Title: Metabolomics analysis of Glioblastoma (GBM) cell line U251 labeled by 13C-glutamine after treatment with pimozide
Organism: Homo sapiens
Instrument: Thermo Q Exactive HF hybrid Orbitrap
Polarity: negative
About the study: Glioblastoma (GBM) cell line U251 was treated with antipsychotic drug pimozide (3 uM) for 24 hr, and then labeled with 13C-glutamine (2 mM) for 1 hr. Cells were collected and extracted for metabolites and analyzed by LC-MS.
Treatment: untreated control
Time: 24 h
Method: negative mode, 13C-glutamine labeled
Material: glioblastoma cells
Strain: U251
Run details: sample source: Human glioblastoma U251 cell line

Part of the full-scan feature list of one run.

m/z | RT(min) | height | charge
446.065 | 7.26 | 2.1e5 | -
514.051 | 7.26 | 2.1e5 | -
568.023 | 7.26 | 2.1e5 | -
374.999 | 7.26 | 1.7e5 | -
145.051 | 7.26 | 1.7e5 | -
311.024 | 7.26 | 1.6e5 | -
299.047 | 7.26 | 1.5e5 | -
432.049 | 7.26 | 1.0e6 | 1
359.044 | 7.26 | 8.0e5 | -
323.107 | 7.26 | 5.7e5 | -
240.028 | 7.26 | 4.5e5 | -
427.031 | 7.26 | 3.8e5 | -
385.052 | 7.26 | 2.6e5 | -
380.036 | 7.26 | 2.5e5 | -
321.028 | 7.26 | 2.3e5 | -
560.095 | 7.26 | 2.1e5 | -
220.054 | 7.26 | 1.8e5 | -
555.079 | 7.26 | 1.6e5 | -
255.047 | 7.26 | 1.3e6 | -
171.038 | 7.26 | 9.6e5 | -
131.045 | 7.26 | 5.8e5 | -
340.072 | 7.26 | 3.7e5 | 1
538.112 | 7.26 | 3.0e5 | -
573.041 | 7.26 | 1.6e5 | -
209.021 | 7.26 | 1.5e5 | -
172.958 | 7.27 | 1.6e6 | -
239.025 | 7.27 | 1.5e6 | -
251.989 | 7.27 | 7.9e5 | -
105.066 | 7.27 | 5.6e5 | -
189.039 | 7.27 | 3.1e5 | -
154.947 | 7.27 | 2.5e5 | -
387.964 | 7.27 | 2.4e5 | -
321.155 | 7.27 | 2.2e5 | -
308.016 | 7.27 | 2.1e5 | -
224.989 | 7.27 | 2.0e5 | -
174.027 | 7.27 | 1.8e5 | -
338.066 | 7.27 | 1.7e5 | -
319.094 | 7.27 | 1.7e5 | -
511.114 | 7.27 | 1.6e5 | -
519.068 | 7.27 | 1.5e5 | -
